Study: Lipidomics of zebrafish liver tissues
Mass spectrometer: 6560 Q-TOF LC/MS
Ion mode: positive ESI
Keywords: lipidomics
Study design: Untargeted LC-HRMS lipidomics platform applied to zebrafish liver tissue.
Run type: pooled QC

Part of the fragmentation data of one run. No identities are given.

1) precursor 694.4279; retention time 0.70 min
89.0611 Th / 78
133.0854 Th / 100
217.0661 Th / 51
283.1714 Th / 54
371.2309 Th / 35
411.2952 Th / 65
536.8127 Th / 33
589.3453 Th / 35
685.9048 Th / 67
686.4152 Th / 38

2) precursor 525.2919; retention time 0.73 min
89.0611 Th / 7
301.9817 Th / 6
327.2018 Th / 15
477.3426 Th / 6
525.2873 Th / 100

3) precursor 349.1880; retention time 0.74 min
185.9584 Th / 20
276.7070 Th / 17
291.0840 Th / 5
349.1856 Th / 100

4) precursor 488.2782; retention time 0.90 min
177.1104 Th / 78
453.1881 Th / 56
478.1716 Th / 100

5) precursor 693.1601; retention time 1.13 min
96.9253 Th / 31
313.2182 Th / 31
317.8698 Th / 78
452.9218 Th / 100
494.9008 Th / 18
600.0834 Th / 25
610.9106 Th / 39

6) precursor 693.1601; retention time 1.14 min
514.8849 Th / 67
594.8786 Th / 34
624.4294 Th / 44
678.2512 Th / 100

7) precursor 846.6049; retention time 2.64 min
101.0938 Th / 8
117.0909 Th / 7
239.1601 Th / 4
359.2080 Th / 13
435.3015 Th / 100
717.2327 Th / 5

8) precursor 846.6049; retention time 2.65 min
417.2482 Th / 6
435.3026 Th / 100
453.2682 Th / 24
817.2557 Th / 18
846.6135 Th / 9

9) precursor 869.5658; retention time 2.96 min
71.0841 Th / 32
114.8934 Th / 5
116.0698 Th / 3
324.2594 Th / 26
327.2206 Th / 8
371.1237 Th / 9
552.4204 Th / 5
869.5597 Th / 100

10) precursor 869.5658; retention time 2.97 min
443.1969 Th / 32
477.0224 Th / 11
869.5602 Th / 100

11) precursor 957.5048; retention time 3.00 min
249.1089 Th / 4
607.2288 Th / 10
839.3928 Th / 9
950.0841 Th / 4
957.5001 Th / 100

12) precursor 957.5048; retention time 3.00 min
189.1461 Th / 8
519.1672 Th / 12
792.3170 Th / 4
940.5727 Th / 5
957.4943 Th / 100

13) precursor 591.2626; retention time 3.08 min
89.0614 Th / 19
131.0709 Th / 8
171.1839 Th / 21
208.0028 Th / 6
265.1641 Th / 9
524.3633 Th / 6
575.0958 Th / 24
591.2598 Th / 100

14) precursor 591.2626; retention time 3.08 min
147.0759 Th / 5
177.1125 Th / 15
381.3445 Th / 5
403.1161 Th / 8
409.2148 Th / 8
495.3964 Th / 16
512.4101 Th / 17
582.3599 Th / 20
591.2589 Th / 100

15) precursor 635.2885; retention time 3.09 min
121.0447 Th / 7
227.1498 Th / 7
371.1565 Th / 9
447.2907 Th / 8
539.4159 Th / 4
617.3414 Th / 19
635.2839 Th / 100

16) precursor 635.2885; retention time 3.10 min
117.0913 Th / 60
133.0846 Th / 33
262.1252 Th / 100
455.2542 Th / 31
556.4378 Th / 65
594.8204 Th / 8
595.3351 Th / 74
626.3898 Th / 98

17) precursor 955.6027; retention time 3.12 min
954.6808 Th / 9
955.5917 Th / 100
955.6835 Th / 4

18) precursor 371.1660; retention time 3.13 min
71.0841 Th / 7
165.1260 Th / 5
268.2638 Th / 100
269.1662 Th / 5
269.2672 Th / 29

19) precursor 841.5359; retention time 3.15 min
79.0525 Th / 5
89.0596 Th / 9
173.0910 Th / 5
239.1068 Th / 4
399.1860 Th / 4
411.2608 Th / 5
546.0989 Th / 3
708.5329 Th / 3
770.5637 Th / 12
841.5264 Th / 100

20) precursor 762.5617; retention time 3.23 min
99.0804 Th / 8
115.0725 Th / 38
243.2327 Th / 4
285.2779 Th / 23
753.5550 Th / 19
762.5544 Th / 100

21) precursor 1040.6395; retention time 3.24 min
87.0421 Th / 14
89.0578 Th / 27
133.0869 Th / 13
371.2212 Th / 18
372.2049 Th / 14
376.2381 Th / 26
477.2783 Th / 12
620.3503 Th / 22
1023.5995 Th / 14
1040.6323 Th / 100

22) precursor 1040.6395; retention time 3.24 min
131.0836 Th / 20
133.0849 Th / 13
233.1400 Th / 9
357.2094 Th / 6
919.5403 Th / 7
1040.6312 Th / 100

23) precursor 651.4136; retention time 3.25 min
117.0905 Th / 25
249.1514 Th / 20
321.1903 Th / 16
651.4070 Th / 100

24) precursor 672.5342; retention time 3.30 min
162.1372 Th / 12
173.1547 Th / 12
354.2148 Th / 6
509.2048 Th / 31
518.3476 Th / 11
590.3230 Th / 100
590.4371 Th / 6
591.3223 Th / 28
612.3029 Th / 7
672.5262 Th / 79

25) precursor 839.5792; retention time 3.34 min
87.0453 Th / 31
101.0949 Th / 15
382.2777 Th / 5
505.3324 Th / 5
839.5707 Th / 100

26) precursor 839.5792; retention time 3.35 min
211.0987 Th / 7
375.1954 Th / 10
659.4014 Th / 6
757.2987 Th / 14
822.5325 Th / 6
839.5734 Th / 100

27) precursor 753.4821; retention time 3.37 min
99.0418 Th / 6
271.1660 Th / 12
501.2288 Th / 5
543.3284 Th / 11
590.3236 Th / 43
753.4756 Th / 100

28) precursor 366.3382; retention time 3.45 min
89.0603 Th / 33
151.0969 Th / 10
307.2627 Th / 29
317.2497 Th / 8
366.3369 Th / 100

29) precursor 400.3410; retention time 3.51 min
85.0272 Th / 56
196.9803 Th / 49
197.0151 Th / 7
283.2580 Th / 100

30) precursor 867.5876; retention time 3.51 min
541.3926 Th / 42
547.3519 Th / 11
786.4189 Th / 19
867.5833 Th / 100

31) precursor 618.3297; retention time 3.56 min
71.0871 Th / 19
86.0979 Th / 56
104.1078 Th / 19
162.9548 Th / 33
303.0217 Th / 17
435.2467 Th / 21
435.2824 Th / 22
559.2429 Th / 100
559.2790 Th / 60
560.2457 Th / 17

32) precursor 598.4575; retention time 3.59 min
99.0790 Th / 7
104.1059 Th / 100
105.1106 Th / 6
115.0372 Th / 7
146.9787 Th / 6
255.2322 Th / 9
270.3085 Th / 6
278.0569 Th / 10
371.2207 Th / 5
479.1989 Th / 5

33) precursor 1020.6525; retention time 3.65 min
101.0938 Th / 15
104.1080 Th / 14
159.1360 Th / 12
525.3734 Th / 7
534.2986 Th / 100
535.3005 Th / 11
1013.6561 Th / 4

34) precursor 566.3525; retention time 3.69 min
60.0826 Th / 8
104.1071 Th / 100
107.0838 Th / 5
233.1884 Th / 6
369.2570 Th / 5
427.3634 Th / 8
507.2782 Th / 5
508.2804 Th / 26
566.3483 Th / 12

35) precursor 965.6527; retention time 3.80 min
198.0539 Th / 8
233.1723 Th / 10
339.2876 Th / 10
346.3302 Th / 11
462.2994 Th / 24
480.3083 Th / 38
483.8304 Th / 17
487.3537 Th / 100
544.3460 Th / 11
661.3860 Th / 9

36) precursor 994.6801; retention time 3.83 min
187.0719 Th / 5
448.2787 Th / 7
466.2962 Th / 8
508.3203 Th / 23
509.3374 Th / 100
510.3323 Th / 7
549.3115 Th / 15
630.2534 Th / 8
894.5045 Th / 4

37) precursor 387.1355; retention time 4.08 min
89.0609 Th / 68
91.0559 Th / 22
136.9400 Th / 50
159.1160 Th / 50
296.3309 Th / 33
305.1263 Th / 100
305.6958 Th / 6

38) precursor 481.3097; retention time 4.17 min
72.0810 Th / 42
283.1787 Th / 30
341.3055 Th / 33
401.2613 Th / 49
407.1560 Th / 34
417.3618 Th / 5
421.2681 Th / 28
481.3155 Th / 100

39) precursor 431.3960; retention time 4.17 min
73.0649 Th / 44
93.0677 Th / 32
104.9932 Th / 10
311.2928 Th / 38
312.2979 Th / 100
313.3019 Th / 35
342.0171 Th / 10
431.3928 Th / 12

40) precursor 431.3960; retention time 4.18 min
73.0642 Th / 14
107.0464 Th / 18
266.2493 Th / 18
311.2906 Th / 15
312.2966 Th / 62
339.2641 Th / 4
349.2103 Th / 23
378.2603 Th / 6
413.2403 Th / 25
431.3898 Th / 100

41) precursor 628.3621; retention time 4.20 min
104.1051 Th / 23
284.2656 Th / 10
373.2112 Th / 6
425.1470 Th / 5
465.2346 Th / 46
487.2775 Th / 18
527.8958 Th / 15
539.8964 Th / 18
546.3536 Th / 100
628.3586 Th / 17

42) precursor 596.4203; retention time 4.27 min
403.3559 Th / 100
443.3043 Th / 16
445.3633 Th / 9
536.2610 Th / 17
543.3713 Th / 7

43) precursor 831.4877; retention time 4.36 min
248.2126 Th / 18
337.1770 Th / 23
429.1851 Th / 33
831.4818 Th / 100

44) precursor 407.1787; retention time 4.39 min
81.0161 Th / 4
104.9934 Th / 26
105.9960 Th / 6
121.0965 Th / 7
206.1497 Th / 5
325.2114 Th / 100
326.2152 Th / 16

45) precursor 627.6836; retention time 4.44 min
73.0468 Th / 13
199.1304 Th / 6
223.0647 Th / 27
281.0523 Th / 28
314.3430 Th / 9
325.2085 Th / 11
341.0166 Th / 14
355.0703 Th / 100
371.1009 Th / 12
429.0879 Th / 12

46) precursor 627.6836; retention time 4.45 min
149.0440 Th / 8
223.0631 Th / 17
281.0473 Th / 6
284.2723 Th / 6
297.0806 Th / 15
325.2119 Th / 3
355.0697 Th / 51
371.1004 Th / 100
429.0857 Th / 9
445.1196 Th / 23

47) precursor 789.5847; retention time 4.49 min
176.9903 Th / 41
271.2612 Th / 29
287.1472 Th / 44
309.2752 Th / 48
567.3565 Th / 99
579.3494 Th / 16
593.4387 Th / 42
648.4948 Th / 100
709.4236 Th / 48
770.6495 Th / 91

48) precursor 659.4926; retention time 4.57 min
89.0600 Th / 15
221.1388 Th / 100
286.1526 Th / 16
384.2565 Th / 14
416.2770 Th / 17
496.4026 Th / 14
642.4869 Th / 27
651.4618 Th / 11

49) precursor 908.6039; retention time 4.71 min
168.1085 Th / 33
389.3993 Th / 8
708.5250 Th / 5
710.5347 Th / 10
725.4625 Th / 14
823.7001 Th / 30
859.5122 Th / 20
862.5120 Th / 14
908.6013 Th / 100

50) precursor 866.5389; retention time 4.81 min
184.0707 Th / 100
562.1200 Th / 50
649.4925 Th / 23
683.3821 Th / 62
683.4937 Th / 12
808.4572 Th / 86
848.6036 Th / 23

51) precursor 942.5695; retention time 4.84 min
883.4742 Th / 25
942.5612 Th / 100

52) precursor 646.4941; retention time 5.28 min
111.0026 Th / 71
147.1168 Th / 57
215.1225 Th / 51
267.2063 Th / 83
289.2544 Th / 64
297.0806 Th / 61
373.0916 Th / 100
374.0981 Th / 64
531.3978 Th / 64
611.4689 Th / 75

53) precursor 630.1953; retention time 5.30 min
73.0480 Th / 12
104.1061 Th / 16
147.0807 Th / 16
224.0650 Th / 13
266.9977 Th / 14
282.0522 Th / 12
299.0743 Th / 16
355.0667 Th / 100
489.1639 Th / 19
571.3558 Th / 20

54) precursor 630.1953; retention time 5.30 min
87.0424 Th / 23
188.0865 Th / 14
223.1427 Th / 8
281.0488 Th / 15
297.2419 Th / 11
299.0782 Th / 12
355.0706 Th / 24
371.1006 Th / 100
432.3166 Th / 25
445.1979 Th / 9

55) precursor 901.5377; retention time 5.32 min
376.0228 Th / 87
441.2935 Th / 36
624.5064 Th / 90
625.5167 Th / 29
698.3831 Th / 100
885.5120 Th / 16

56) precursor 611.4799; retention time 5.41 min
207.0336 Th / 8
223.0637 Th / 52
281.0512 Th / 100
297.0818 Th / 25
355.0701 Th / 71

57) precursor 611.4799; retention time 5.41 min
223.0636 Th / 27
281.0509 Th / 100
297.0821 Th / 92
355.0702 Th / 79
371.1003 Th / 16
489.0555 Th / 4
505.0806 Th / 4

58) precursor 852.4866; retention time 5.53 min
186.0779 Th / 63
667.4279 Th / 7
668.4624 Th / 12
770.4221 Th / 14
834.5923 Th / 12
852.4739 Th / 100

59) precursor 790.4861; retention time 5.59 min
107.0846 Th / 85
352.2872 Th / 14
401.1258 Th / 18
590.4913 Th / 10
713.0759 Th / 27
731.3986 Th / 18
755.5334 Th / 25
773.5612 Th / 22
790.4768 Th / 100

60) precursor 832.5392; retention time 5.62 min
120.9650 Th / 14
184.0755 Th / 100
207.9985 Th / 46
327.2896 Th / 27
352.2144 Th / 31
649.4621 Th / 5
663.3505 Th / 28
745.4691 Th / 26
773.4422 Th / 54
815.5767 Th / 18
